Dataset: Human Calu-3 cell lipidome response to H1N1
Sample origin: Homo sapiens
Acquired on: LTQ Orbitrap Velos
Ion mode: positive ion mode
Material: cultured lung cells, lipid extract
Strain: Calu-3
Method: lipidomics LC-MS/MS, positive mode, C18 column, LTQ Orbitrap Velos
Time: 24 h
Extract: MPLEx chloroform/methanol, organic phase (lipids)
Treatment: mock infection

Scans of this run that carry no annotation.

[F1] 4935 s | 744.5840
mz: 184.016,504.502,603.545,684.455,685.551,686.633,701.075,725.906,726.861,727.693
Relative intensity: 70,4,100,13,10,6,3,6,19,10

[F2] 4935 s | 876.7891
mz: 95.084,97.100,109.100,121.100,135.115,146.980,149.131,184.071,185.074,186.075,265.249,577.511,603.527,671.626,693.605,817.596
Relative intensity: 8,4,6,4,4,15,3,100,15,4,8,56,26,5,7,12

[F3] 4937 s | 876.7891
mz: 183.948,539.987,575.697,577.547,578.386,592.368,595.465,603.623,605.061,605.753,620.484,621.518,787.802,794.971,817.692,818.722,819.536,840.292,854.714,858.825,859.907
Relative intensity: 6,3,4,100,4,3,5,42,3,4,6,4,3,3,100,13,4,3,5,11,26

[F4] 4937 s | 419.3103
mz: 90.043,95.084,97.100,109.100,117.068,123.115,123.985,135.079,137.130,149.021,159.016,176.155,207.961,207.972,222.974,227.201,241.224,275.968,293.224,318.961,321.182,331.295,359.042,360.835,361.165,394.868,414.340
Relative intensity: 4,7,5,8,5,6,4,29,5,100,3,5,6,6,6,4,5,12,4,9,4,5,6,30,11,5,4

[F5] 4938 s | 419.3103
mz: 127.091,148.957,275.103,289.284,293.205,359.039,361.068,375.339,383.200,401.317,402.352
Relative intensity: 47,12,100,3,30,16,4,3,7,23,9

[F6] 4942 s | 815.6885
mz: 184.004,184.957,392.338,449.916,453.314,463.432,488.827,507.263,559.440,573.460,625.638,651.622,663.446,674.741,715.623,728.482,729.392,730.760,741.709,755.645,756.708,757.864,770.226,772.733,773.437,784.463,797.768,798.658
Relative intensity: 100,11,4,5,4,5,8,4,26,11,5,4,5,9,5,7,5,5,7,14,19,18,6,8,10,4,65,24

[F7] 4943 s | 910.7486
mz: 184.063,442.274,504.615,599.517,600.592,608.714,620.713,626.488,627.644,628.703,638.486,642.670,653.998,705.706,779.530,791.001,823.735,825.714,830.157,838.240,850.653,851.707,852.759,870.625,875.418,892.380,893.588,894.510
Relative intensity: 100,10,12,19,10,11,13,28,57,30,11,15,13,11,14,16,24,32,11,12,49,56,72,19,14,74,60,19

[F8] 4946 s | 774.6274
mz: 184.000,185.919,633.685,651.884,731.599,756.651,757.679
Relative intensity: 100,3,4,3,8,10,5

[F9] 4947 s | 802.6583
mz: 184.001,759.975,766.426,784.754
Relative intensity: 100,6,6,16

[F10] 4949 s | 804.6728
mz: 184.047,185.054,591.417,744.075,745.789,746.639,761.933,786.213,787.038,787.839
Relative intensity: 100,5,3,3,9,3,5,5,12,6

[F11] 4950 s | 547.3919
mz: 109.100,121.063,133.084,193.010,263.015,292.229,305.134,467.213
Relative intensity: 3,3,8,14,11,4,100,5

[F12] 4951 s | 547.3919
mz: 305.125,323.215,417.411,435.264,487.148,489.196,503.337,506.749,528.532,529.532,530.440
Relative intensity: 100,15,5,64,13,7,5,3,4,26,59

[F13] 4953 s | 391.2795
mz: 71.105,113.069,148.956,167.035,261.157,279.128,373.316
Relative intensity: 6,36,81,18,22,100,7

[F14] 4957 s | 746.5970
mz: 183.961,547.410,605.548,703.673,728.544,729.558
Relative intensity: 100,8,31,4,7,5

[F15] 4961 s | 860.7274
mz: 184.023,185.049,186.113,601.815,675.639,688.338,773.544,800.514,802.075,803.235,843.027,843.753
Relative intensity: 100,23,6,3,4,4,5,3,5,4,15,11

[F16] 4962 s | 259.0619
mz: 90.054,109.099,113.070,114.912,116.967,121.027,156.958,159.074,172.953,174.852,175.109,199.114,199.145,200.899,203.103,213.125,213.163,217.015,230.245,240.228,241.154,241.190,259.062
Relative intensity: 1,1,1,6,3,2,6,1,1,1,1,1,1,1,1,1,1,12,1,1,1,1,100

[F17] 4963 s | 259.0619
mz: 114.988,121.074,145.180,156.859,169.086,171.098,173.026,175.126,177.220,185.008,189.018,190.967,193.160,199.089,200.100,203.051,210.995,212.063,213.085,215.078,216.068,217.026,218.061,227.086,230.186,231.124,241.097,242.135
Relative intensity: 3,9,4,22,9,6,11,18,9,15,12,8,3,36,11,4,4,7,11,12,14,47,9,22,12,25,100,40

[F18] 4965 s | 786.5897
mz: 183.937,522.500,546.514,726.501,727.490,768.572,769.593
Relative intensity: 100,3,4,5,5,15,11

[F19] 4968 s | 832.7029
mz: 184.030,185.036,576.934,594.557,772.440,814.597,815.671
Relative intensity: 100,5,5,3,3,9,4

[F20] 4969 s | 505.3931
mz: 199.210,209.173,221.081,371.748,417.264,418.312,421.461,423.187,429.309,443.378,445.130,446.172,447.329,447.938,459.365,460.265,461.222,462.317,463.357,469.431,470.547,475.578,485.297,487.520,488.434,489.172,496.602,497.564
Relative intensity: 6,4,4,3,10,4,5,4,4,5,23,11,23,6,8,6,6,4,8,8,4,6,5,100,68,4,27,9

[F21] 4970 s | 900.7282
mz: 184.070,308.114,309.341,464.566,492.987,562.114,577.604,599.735,601.646,603.654,616.170,619.614,621.516,643.938,644.608,742.663,746.740,794.534,812.697,815.867,819.434,841.631,856.603,873.458,882.726,883.679,884.466,891.280
Relative intensity: 100,5,5,6,5,4,4,5,57,19,15,5,6,4,5,7,8,5,5,8,5,56,6,5,48,46,4,7

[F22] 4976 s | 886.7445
mz: 184.039,185.095,186.113,452.443,506.417,510.473,570.699,575.681,581.494,604.299,630.588,680.669,702.735,746.778,782.530,812.775,823.645,826.659,828.761,843.248,850.365,855.171,862.775,867.796,868.738,869.713,870.699,878.781
Relative intensity: 100,28,7,4,6,9,4,4,4,7,7,3,5,4,6,4,6,31,7,4,9,4,10,5,9,29,6,8

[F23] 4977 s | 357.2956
mz: 98.042,115.038,116.967,123.080,135.115,143.837,151.121,207.968,215.135,216.770,224.975,247.167,247.757,266.997,272.911,273.038,273.972,287.004,296.917,314.922,315.006,315.172,327.046,328.833,332.932,339.193,339.232,357.292
Relative intensity: 4,100,7,7,7,4,4,8,5,4,8,5,4,8,5,5,10,25,8,9,6,6,4,5,12,6,7,20

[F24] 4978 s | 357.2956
mz: 113.045,115.069,133.010,197.050,209.102,211.100,227.105,231.279,241.248,245.172,261.129,265.146,269.140,275.019,280.108,285.192,287.275,296.214,297.047,299.096,301.082,313.127,315.084,325.157,339.309,340.081,341.017,348.763
Relative intensity: 7,49,24,4,4,4,15,4,4,100,6,17,7,4,6,5,5,10,22,13,4,7,19,8,56,14,4,8

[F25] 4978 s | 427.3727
mz: 95.084,101.058,109.100,111.043,121.099,129.053,139.111,184.988,185.114,234.110,281.906,295.149,300.952,312.919,329.955,330.957,353.186
Relative intensity: 6,69,5,100,5,42,5,3,5,3,3,3,6,11,5,6,5

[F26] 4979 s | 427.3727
mz: 110.995,129.042,185.142,269.127,287.158,315.145,366.974,369.146,409.262,410.194
Relative intensity: 4,14,5,100,20,7,9,3,11,9

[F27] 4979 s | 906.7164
mz: 97.100,111.115,146.980,184.071,701.669,723.652,847.642,906.720
Relative intensity: 6,3,40,100,20,20,44,6

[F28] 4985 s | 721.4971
mz: 183.972,184.953,465.112,479.401,482.481,483.277,505.347,595.575,597.537,636.588,658.678,661.170,662.105,663.358,665.539,677.551,678.587,685.800,686.670,690.278,703.150,703.836,704.614,721.492
Relative intensity: 100,20,4,6,5,7,6,5,3,6,4,14,9,11,3,6,7,3,5,3,13,8,6,67

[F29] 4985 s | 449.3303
mz: 90.911,100.079,109.100,137.998,139.996,149.022,150.025,161.998,179.024,193.881,205.959,206.966,219.843,222.975,223.973,224.976,232.989,258.324,264.980,266.002,266.983,267.007,304.942,311.318
Relative intensity: 10,10,19,20,10,21,15,13,55,11,14,16,10,15,13,54,10,9,34,38,100,18,32,10

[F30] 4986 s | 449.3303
mz: 132.856,141.086,142.166,289.196,290.190,291.264,308.297,347.115,361.298,363.302,369.307,371.166,377.333,386.028,389.061,390.012,391.051,392.416,393.349,403.271,405.377,406.296,407.263,408.322,414.189,431.376,432.300,433.190
Relative intensity: 4,8,8,7,8,8,8,8,6,4,4,5,4,4,28,6,51,4,6,5,5,12,6,8,4,100,7,4
